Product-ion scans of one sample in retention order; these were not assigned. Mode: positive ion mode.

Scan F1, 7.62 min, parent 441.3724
55.055; 15
57.071; 15
67.055; 18
69.070; 35
81.070; 48
83.086; 24
93.070; 28
95.086; 93
97.102; 13
105.070; 22
107.086; 61
109.101; 100
111.117; 13
119.086; 37
121.101; 70
123.117; 53
133.101; 34
135.117; 44
137.132; 24
145.101; 12
147.117; 35
149.132; 38
159.117; 19
161.132; 31
163.148; 39
173.132; 16
175.148; 25
177.163; 17
187.148; 15
189.163; 37
191.180; 28
201.164; 17
203.179; 22
204.113; 15
205.195; 13
219.174; 14

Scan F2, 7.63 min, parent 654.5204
126.103; 9
165.091; 7
166.097; 4
183.113; 11
194.129; 7
206.129; 10
207.132; 5
208.145; 19
209.148; 8
226.155; 100
227.158; 7
577.457; 4
654.521; 21

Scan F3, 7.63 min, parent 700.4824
64.019; 5
84.081; 4
126.103; 7
150.066; 4
165.091; 35
180.113; 100
192.113; 20
208.108; 4
243.102; 6
254.106; 21
272.116; 74
273.119; 4
277.062; 7
279.079; 4
543.360; 7
576.453; 29
577.458; 5
608.479; 47
609.484; 9

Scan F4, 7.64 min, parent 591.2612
473.236; 2
477.228; 3
487.250; 4
490.236; 3
503.199; 4
531.239; 39
532.244; 10
562.221; 3
563.275; 4
591.260; 100

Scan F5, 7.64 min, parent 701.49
126.103; 7
150.066; 4
165.091; 39
166.094; 4
180.113; 100
181.117; 9
192.113; 19
208.108; 5
243.101; 6
254.105; 18
272.116; 60
273.119; 11
274.113; 9
277.062; 5
543.360; 4
576.453; 23
577.456; 13
608.478; 36
609.482; 22

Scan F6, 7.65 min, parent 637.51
166.098; 4
180.150; 12
208.145; 100
209.148; 16
240.134; 5

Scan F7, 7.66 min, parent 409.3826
55.055; 12
57.071; 15
67.055; 15
69.070; 49
81.070; 65
83.086; 31
93.070; 22
95.086; 100
97.102; 15
105.070; 22
107.086; 44
109.101; 94
111.117; 12
119.086; 29
121.101; 51
123.117; 53
133.101; 36
135.117; 44
137.132; 45
145.101; 12
147.117; 40
149.132; 42
159.117; 18
161.132; 29
163.148; 41
173.132; 17
175.148; 29
177.164; 19
187.148; 12
189.164; 26
191.179; 15
201.164; 11
203.179; 41
215.179; 11
217.195; 17
231.210; 15

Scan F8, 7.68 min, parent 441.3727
55.055; 13
67.055; 16
69.070; 32
81.070; 49
83.086; 18
93.070; 21
95.086; 100
97.101; 16
105.070; 16
107.086; 57
109.102; 95
111.117; 16
119.086; 33
121.101; 85
123.117; 45
133.101; 31
135.117; 51
137.132; 28
145.101; 17
147.117; 30
149.133; 38
159.116; 22
161.132; 34
163.148; 29
173.133; 16
175.148; 35
177.164; 24
187.148; 21
189.164; 23
191.179; 19
201.164; 16
203.179; 20
204.114; 14
205.158; 14
217.195; 18
219.174; 20

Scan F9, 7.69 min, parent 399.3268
57.071; 16
64.092; 19
67.055; 10
69.071; 25
71.086; 10
81.070; 43
83.086; 16
85.065; 28
93.070; 24
95.086; 100
97.102; 13
105.070; 11
107.086; 62
109.101; 91
111.117; 18
119.086; 21
121.101; 76
123.117; 42
133.101; 20
135.117; 54
137.132; 33
147.117; 44
149.133; 45
153.091; 11
161.132; 27
163.148; 32
165.127; 11
175.148; 18
177.164; 35
179.107; 10
189.164; 15
191.179; 18
193.123; 21
203.180; 13
205.195; 33
296.295; 11

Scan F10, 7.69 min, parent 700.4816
64.023; 4
126.102; 9
165.091; 36
180.113; 100
192.113; 18
208.108; 5
243.101; 6
254.105; 18
272.116; 71
277.062; 7
543.361; 6
576.452; 30
577.455; 5
608.478; 49
609.480; 10

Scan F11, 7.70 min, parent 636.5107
165.091; 52
166.096; 13
167.101; 4
180.150; 4
208.145; 100
209.148; 16

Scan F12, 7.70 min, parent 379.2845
57.071; 5
93.070; 17
105.070; 5
107.086; 38
109.102; 5
121.065; 10
133.101; 52
135.117; 23
161.096; 46
179.107; 100
180.110; 6
197.117; 6

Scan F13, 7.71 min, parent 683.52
99.081; 44
180.113; 7
182.093; 16
196.108; 6
198.124; 12
204.113; 11
214.119; 5
222.124; 21
236.140; 100
237.143; 16
254.150; 7
467.389; 30
468.392; 15
632.480; 6
664.507; 5

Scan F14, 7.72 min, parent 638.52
165.091; 59
166.095; 26
180.150; 4
208.145; 100
209.148; 47
210.151; 5

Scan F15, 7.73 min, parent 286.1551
201.054; 5
202.097; 7
216.113; 8
220.108; 11
230.093; 4
230.165; 100
231.169; 7
258.160; 26
286.155; 80

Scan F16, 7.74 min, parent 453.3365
57.071; 20
69.070; 48
81.070; 45
83.086; 24
93.070; 25
95.086; 100
105.070; 19
107.086; 63
109.101; 84
111.117; 18
119.086; 60
121.101; 57
123.117; 31
133.101; 64
135.117; 52
137.096; 20
137.132; 24
147.117; 39
149.132; 31
159.117; 27
161.133; 28
163.148; 18
173.133; 18
175.148; 19
177.164; 24
179.107; 23
185.133; 21
189.164; 20
191.179; 20
201.163; 21
203.179; 96
297.185; 20
299.236; 18
315.196; 19
435.324; 31
453.336; 57

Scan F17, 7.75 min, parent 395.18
57.071; 5
69.071; 6
81.071; 5
98.097; 100
116.972; 29
116.985; 20
131.000; 13
140.000; 8
143.001; 7
145.016; 17
153.021; 5
155.037; 7
156.979; 5
157.016; 9
158.995; 45
159.032; 6
167.037; 12
169.052; 6
170.995; 25
173.011; 59
174.990; 56
177.006; 20
181.052; 13
182.154; 18
185.011; 24
187.027; 14
189.006; 53
191.021; 6
195.068; 11
199.026; 17
203.022; 13
209.084; 8
213.042; 8
311.118; 49
313.167; 6
331.178; 5

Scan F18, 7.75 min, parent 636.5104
126.103; 5
165.091; 58
166.096; 11
180.150; 5
208.145; 100
209.148; 16
304.097; 6

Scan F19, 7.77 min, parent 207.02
115.964; 100
133.975; 20

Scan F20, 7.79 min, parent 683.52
99.081; 37
126.103; 4
165.091; 5
180.078; 4
180.113; 35
181.117; 4
182.092; 13
196.108; 39
197.111; 5
198.124; 9
204.113; 8
208.145; 7
222.124; 76
223.127; 11
236.139; 100
237.142; 17
254.150; 10
467.388; 21
468.392; 10
632.479; 5
664.505; 5

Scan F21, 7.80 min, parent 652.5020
208.144; 12
224.139; 100
225.142; 16

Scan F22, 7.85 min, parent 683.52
60.045; 6
99.081; 45
126.103; 5
165.091; 4
180.113; 16
182.093; 12
196.108; 14
198.124; 10
204.113; 10
208.145; 4
214.118; 5
222.124; 42
223.127; 6
224.139; 5
236.139; 100
237.143; 16
254.150; 7
467.388; 30
468.392; 15
632.477; 6
633.481; 4
664.505; 6
665.509; 4

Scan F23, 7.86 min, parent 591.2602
69.070; 2
81.070; 2
95.086; 2
204.113; 2
472.225; 2
473.236; 4
477.227; 2
485.234; 3
487.250; 4
490.238; 3
503.210; 3
515.245; 3
531.239; 38
532.242; 9
562.219; 4
563.268; 3
591.260; 100

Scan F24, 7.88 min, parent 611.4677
55.055; 19
57.071; 11
67.055; 43
69.070; 25
79.055; 25
81.070; 54
83.086; 21
91.055; 16
93.070; 47
95.086; 56
105.070; 26
107.086; 36
109.101; 38
119.086; 30
121.101; 34
123.117; 14
131.086; 19
133.101; 32
135.117; 25
145.101; 28
147.117; 30
149.132; 15
157.101; 13
159.117; 25
161.132; 21
171.117; 17
173.132; 19
175.148; 11
185.133; 15
187.148; 13
199.148; 13
255.232; 12
259.206; 18
283.263; 100
284.266; 23
311.294; 17

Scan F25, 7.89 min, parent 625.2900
460.218; 6
486.238; 10
504.247; 6
518.267; 5
536.274; 7
545.255; 9
546.257; 100
547.260; 46
548.266; 5
574.252; 28
575.255; 14
606.278; 5

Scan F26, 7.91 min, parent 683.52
99.081; 35
180.113; 40
181.117; 5
182.092; 11
196.108; 49
197.112; 5
198.124; 8
204.113; 7
222.124; 95
223.127; 13
236.139; 100
237.143; 16
254.150; 10
467.389; 22
468.392; 11
632.479; 4
664.506; 5

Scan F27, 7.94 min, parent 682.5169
64.064; 4
99.081; 16
180.113; 40
182.092; 6
196.108; 50
222.124; 100
223.127; 5
236.139; 59
254.150; 9
467.387; 10
664.505; 5

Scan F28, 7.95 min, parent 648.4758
126.103; 10
182.093; 14
201.091; 4
467.389; 100
468.392; 15

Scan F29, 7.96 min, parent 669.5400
99.081; 16
208.144; 6
240.171; 100
241.174; 18
283.263; 6
311.294; 6

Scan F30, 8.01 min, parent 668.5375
99.081; 12
165.091; 15
208.145; 23
240.171; 100
241.174; 6
283.263; 20
311.294; 19

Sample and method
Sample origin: Euphorbiaceae
MS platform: Q-Exactive Plus
Preparation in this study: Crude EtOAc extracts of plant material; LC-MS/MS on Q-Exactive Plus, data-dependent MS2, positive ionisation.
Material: plant crude extract
Extract: ethyl acetate
Setting: New Caledonia
Method: Q-Exactive Plus, ddMS2, positive mode
Project: New Caledonian Euphorbiaceae part2
